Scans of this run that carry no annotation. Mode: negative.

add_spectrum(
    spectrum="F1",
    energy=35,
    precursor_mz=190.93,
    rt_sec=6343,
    peaks=[
    (102.98,1),
    (146.92,100)
]
)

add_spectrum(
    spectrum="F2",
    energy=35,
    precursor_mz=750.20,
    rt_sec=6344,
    peaks=[
    (515.95,21),
    (603.83,96),
    (604.85,23),
    (605.46,21),
    (623.67,10),
    (644.79,22),
    (647.56,20),
    (659.80,18),
    (663.71,25),
    (675.35,39),
    (676.23,29),
    (678.71,16),
    (680.21,23),
    (682.65,27),
    (692.74,23),
    (703.80,48),
    (704.66,42),
    (705.86,56),
    (706.92,60),
    (713.22,42),
    (718.65,64),
    (720.80,26),
    (725.86,100),
    (726.51,30),
    (728.01,22),
    (732.73,49)
]
)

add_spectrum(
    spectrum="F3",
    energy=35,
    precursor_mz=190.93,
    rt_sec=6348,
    peaks=[
    (146.95,100)
]
)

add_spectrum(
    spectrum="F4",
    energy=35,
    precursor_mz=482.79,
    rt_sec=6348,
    peaks=[
    (146.72,2),
    (190.97,5),
    (263.06,2),
    (292.84,1),
    (336.83,100),
    (391.92,2),
    (394.79,3),
    (398.98,2),
    (406.97,2),
    (408.78,12),
    (409.66,1),
    (411.73,3),
    (438.81,13),
    (439.90,7),
    (446.75,7),
    (447.61,11),
    (451.83,3),
    (455.31,3),
    (460.23,5),
    (460.94,3),
    (464.86,7),
    (465.85,2),
    (468.97,4),
    (469.65,2),
    (473.40,3),
    (474.23,3),
    (482.83,3)
]
)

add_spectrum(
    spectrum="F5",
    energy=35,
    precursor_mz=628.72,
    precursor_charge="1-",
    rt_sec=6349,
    peaks=[
    (294.21,15),
    (336.78,16),
    (419.99,7),
    (454.03,4),
    (481.69,11),
    (482.68,100),
    (483.29,5),
    (523.08,6),
    (539.04,6),
    (540.64,5),
    (555.17,13),
    (556.15,14),
    (557.32,5),
    (561.73,14),
    (567.55,5),
    (568.51,4),
    (583.12,28),
    (583.91,16),
    (584.80,26),
    (586.65,4),
    (592.75,9),
    (597.16,13),
    (597.82,10),
    (598.87,20),
    (610.54,23),
    (612.45,5),
    (614.94,5),
    (625.89,11)
]
)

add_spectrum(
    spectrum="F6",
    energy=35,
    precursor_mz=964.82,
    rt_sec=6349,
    peaks=[
    (659.99,27),
    (762.86,25),
    (774.51,28),
    (828.56,71),
    (859.49,32),
    (874.60,43),
    (884.84,18),
    (887.91,100),
    (890.93,62),
    (910.65,22),
    (921.22,50),
    (922.64,20),
    (923.56,37),
    (924.51,18),
    (937.40,63),
    (946.52,58)
]
)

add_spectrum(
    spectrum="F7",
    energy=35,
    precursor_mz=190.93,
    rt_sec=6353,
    peaks=[
    (146.91,100)
]
)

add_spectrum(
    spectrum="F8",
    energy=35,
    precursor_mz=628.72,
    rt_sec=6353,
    peaks=[
    (336.92,43),
    (480.89,11),
    (482.71,99),
    (496.62,5),
    (537.98,26),
    (538.82,21),
    (540.56,8),
    (545.82,8),
    (554.60,5),
    (558.30,5),
    (563.29,7),
    (566.84,37),
    (571.30,11),
    (578.16,5),
    (582.25,6),
    (583.07,39),
    (584.63,45),
    (586.28,6),
    (591.48,9),
    (597.28,19),
    (598.35,100),
    (599.61,98),
    (605.96,24),
    (607.44,5),
    (610.68,93),
    (614.32,12),
    (619.64,12),
    (628.44,53)
]
)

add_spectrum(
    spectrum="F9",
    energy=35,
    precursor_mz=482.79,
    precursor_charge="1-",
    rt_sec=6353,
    peaks=[
    (190.87,5),
    (249.01,1),
    (336.84,100),
    (338.08,2),
    (349.97,2),
    (368.00,1),
    (381.22,3),
    (392.05,2),
    (393.06,6),
    (394.88,3),
    (408.88,11),
    (419.23,1),
    (431.33,3),
    (436.83,5),
    (437.52,1),
    (438.82,3),
    (443.00,1),
    (446.47,2),
    (447.93,2),
    (451.14,3),
    (451.90,7),
    (456.15,3),
    (459.34,4),
    (460.24,14),
    (460.97,6),
    (464.76,7),
    (467.42,6),
    (473.97,5)
]
)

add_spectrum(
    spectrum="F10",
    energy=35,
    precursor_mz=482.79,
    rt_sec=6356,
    peaks=[
    (175.07,2),
    (190.98,7),
    (292.95,6),
    (321.02,3),
    (336.81,100),
    (408.83,4),
    (420.16,2),
    (422.04,1),
    (425.34,1),
    (438.83,9),
    (439.75,4),
    (446.46,3),
    (460.21,7),
    (461.06,9),
    (464.68,3),
    (469.54,2),
    (473.32,7),
    (474.11,9)
]
)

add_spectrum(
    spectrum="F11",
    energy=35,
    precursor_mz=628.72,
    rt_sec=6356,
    peaks=[
    (190.77,3),
    (336.87,29),
    (345.68,8),
    (480.11,8),
    (482.70,100),
    (494.05,5),
    (498.57,4),
    (538.61,39),
    (539.55,5),
    (540.71,6),
    (554.91,4),
    (556.51,5),
    (566.74,9),
    (571.01,4),
    (573.77,6),
    (578.32,7),
    (580.01,28),
    (584.22,15),
    (585.22,27),
    (587.54,15),
    (592.01,17),
    (593.41,10),
    (597.37,6),
    (600.38,41),
    (601.70,17),
    (605.29,4),
    (606.65,7),
    (610.76,35)
]
)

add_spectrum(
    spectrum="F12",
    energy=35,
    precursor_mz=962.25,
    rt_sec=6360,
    peaks=[
    (818.08,13),
    (869.64,42),
    (877.83,14),
    (888.34,9),
    (889.86,100),
    (890.49,22),
    (891.84,17),
    (892.68,13),
    (897.43,11),
    (904.36,29),
    (934.66,22)
]
)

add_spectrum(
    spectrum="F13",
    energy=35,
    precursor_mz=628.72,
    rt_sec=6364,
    peaks=[
    (336.97,11),
    (480.80,10),
    (482.78,100),
    (512.16,9),
    (534.77,6),
    (539.68,4),
    (540.80,9),
    (554.92,7),
    (556.76,10),
    (557.79,13),
    (559.43,11),
    (581.69,6),
    (583.91,34),
    (584.87,13),
    (585.75,8),
    (597.18,22),
    (599.06,16),
    (600.79,9),
    (605.17,5),
    (606.21,14),
    (606.85,5),
    (610.66,9),
    (611.27,20),
    (612.81,9),
    (613.73,18),
    (614.86,5),
    (619.87,5),
    (626.65,4)
]
)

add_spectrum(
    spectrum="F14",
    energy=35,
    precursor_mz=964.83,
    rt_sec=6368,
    peaks=[
    (808.69,85),
    (832.90,17),
    (874.53,22),
    (883.05,6),
    (891.39,22),
    (897.46,20),
    (906.19,42),
    (910.30,42),
    (921.82,16),
    (929.53,17),
    (937.30,14),
    (950.77,100),
    (964.57,23)
]
)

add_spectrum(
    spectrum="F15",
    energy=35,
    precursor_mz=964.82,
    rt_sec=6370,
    peaks=[
    (830.55,49),
    (874.53,25),
    (884.83,79),
    (890.44,28),
    (891.63,95),
    (895.98,55),
    (900.72,47),
    (920.36,100),
    (931.50,77)
]
)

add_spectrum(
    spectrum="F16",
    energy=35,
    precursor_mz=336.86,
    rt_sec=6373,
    peaks=[
    (146.97,14),
    (190.98,100),
    (248.74,2),
    (262.81,11),
    (290.72,4),
    (292.93,66),
    (306.73,2),
    (314.50,2),
    (318.58,1),
    (319.32,2)
]
)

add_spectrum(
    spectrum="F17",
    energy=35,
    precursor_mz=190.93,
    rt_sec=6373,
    peaks=[
    (146.81,100)
]
)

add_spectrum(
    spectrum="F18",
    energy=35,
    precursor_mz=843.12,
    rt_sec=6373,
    peaks=[
    (607.46,16),
    (627.28,8),
    (693.67,36),
    (697.78,33),
    (753.64,45),
    (754.79,12),
    (769.56,5),
    (772.46,9),
    (775.06,17),
    (776.33,100),
    (782.35,15),
    (784.17,30),
    (796.24,50),
    (797.52,55),
    (798.78,51),
    (799.56,9),
    (811.65,17),
    (813.43,26),
    (820.59,8),
    (824.93,24),
    (825.69,34),
    (829.14,20),
    (834.20,5)
]
)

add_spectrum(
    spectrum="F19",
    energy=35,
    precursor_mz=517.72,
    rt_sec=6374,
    peaks=[
    (344.79,7),
    (372.03,7),
    (412.48,11),
    (427.86,32),
    (431.05,22),
    (433.05,11),
    (441.98,15),
    (443.92,15),
    (459.95,15),
    (471.89,9),
    (474.13,81),
    (475.01,54),
    (475.92,71),
    (480.72,12),
    (482.02,37),
    (487.94,26),
    (488.77,8),
    (490.43,13),
    (495.45,100),
    (496.21,16),
    (503.08,7),
    (503.88,15),
    (508.14,20)
]
)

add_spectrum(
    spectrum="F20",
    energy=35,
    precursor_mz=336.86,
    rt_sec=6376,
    peaks=[
    (100.72,1),
    (146.91,20),
    (190.95,100),
    (248.91,2),
    (262.86,10),
    (264.96,2),
    (275.06,1),
    (290.76,13),
    (292.82,69),
    (294.98,1),
    (306.06,1),
    (308.78,2),
    (319.80,2),
    (323.43,7)
]
)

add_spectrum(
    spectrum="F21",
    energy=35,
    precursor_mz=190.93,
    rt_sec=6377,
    peaks=[
    (146.91,100)
]
)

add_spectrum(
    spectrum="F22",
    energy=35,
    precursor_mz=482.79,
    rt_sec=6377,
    peaks=[
    (191.01,6),
    (263.12,2),
    (312.07,5),
    (336.96,100),
    (364.81,2),
    (392.79,3),
    (394.79,8),
    (408.86,20),
    (420.56,5),
    (425.09,4),
    (429.98,3),
    (437.00,15),
    (438.01,8),
    (438.71,6),
    (441.93,2),
    (445.13,8),
    (446.84,14),
    (450.65,3),
    (451.35,7),
    (452.31,8),
    (456.37,16),
    (460.71,14),
    (464.82,11),
    (468.96,30),
    (469.86,19)
]
)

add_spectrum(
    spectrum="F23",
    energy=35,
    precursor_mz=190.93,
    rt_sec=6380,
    peaks=[
    (146.94,100)
]
)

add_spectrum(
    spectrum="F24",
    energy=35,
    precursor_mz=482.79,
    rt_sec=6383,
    peaks=[
    (336.86,100),
    (338.67,7),
    (392.75,2),
    (394.88,9),
    (405.91,1),
    (408.08,6),
    (409.03,2),
    (421.02,1),
    (427.94,2),
    (429.89,5),
    (437.02,4),
    (438.53,36),
    (439.40,3),
    (440.69,2),
    (441.68,8),
    (446.38,20),
    (448.31,10),
    (451.65,15),
    (453.87,26),
    (455.74,3),
    (460.54,20),
    (464.76,15),
    (465.99,7),
    (469.01,14),
    (473.28,5),
    (480.79,3),
    (482.69,4)
]
)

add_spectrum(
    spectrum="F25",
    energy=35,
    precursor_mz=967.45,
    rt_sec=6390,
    peaks=[
    (453.86,6),
    (821.49,35),
    (891.43,6),
    (893.19,19),
    (895.94,36),
    (905.68,16),
    (922.45,100),
    (923.51,29)
]
)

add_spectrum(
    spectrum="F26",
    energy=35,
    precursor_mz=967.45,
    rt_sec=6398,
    peaks=[
    (821.17,15),
    (867.83,81),
    (896.46,100),
    (901.02,39),
    (921.92,13),
    (944.15,8),
    (953.38,91)
]
)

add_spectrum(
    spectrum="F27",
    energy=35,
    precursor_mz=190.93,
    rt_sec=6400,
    peaks=[
    (146.85,100),
    (159.03,2),
    (173.15,1)
]
)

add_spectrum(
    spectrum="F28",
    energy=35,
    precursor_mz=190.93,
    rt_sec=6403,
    peaks=[
    (146.91,100)
]
)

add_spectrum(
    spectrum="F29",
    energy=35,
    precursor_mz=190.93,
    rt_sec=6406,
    peaks=[
    (146.89,100)
]
)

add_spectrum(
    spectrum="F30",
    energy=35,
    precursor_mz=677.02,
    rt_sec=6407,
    peaks=[
    (586.67,9),
    (587.66,13),
    (590.45,16),
    (591.54,26),
    (599.15,6),
    (602.71,59),
    (603.65,24),
    (605.29,14),
    (615.11,8),
    (627.74,6),
    (630.81,29),
    (631.84,11),
    (632.81,100),
    (633.70,55),
    (634.46,36),
    (640.81,80),
    (643.23,33),
    (646.45,78),
    (653.69,29),
    (658.81,13),
    (659.78,24),
    (676.67,13)
]
)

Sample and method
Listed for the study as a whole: Petroselinum crispum, blank sample
Instrument: LTQ-FT (Thermo Fisher Scientific)
Sample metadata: tissue: root; organism: Petroselinum crispum; treatment: cultivation shelf grown
Title: LC-MS analysis of parsley
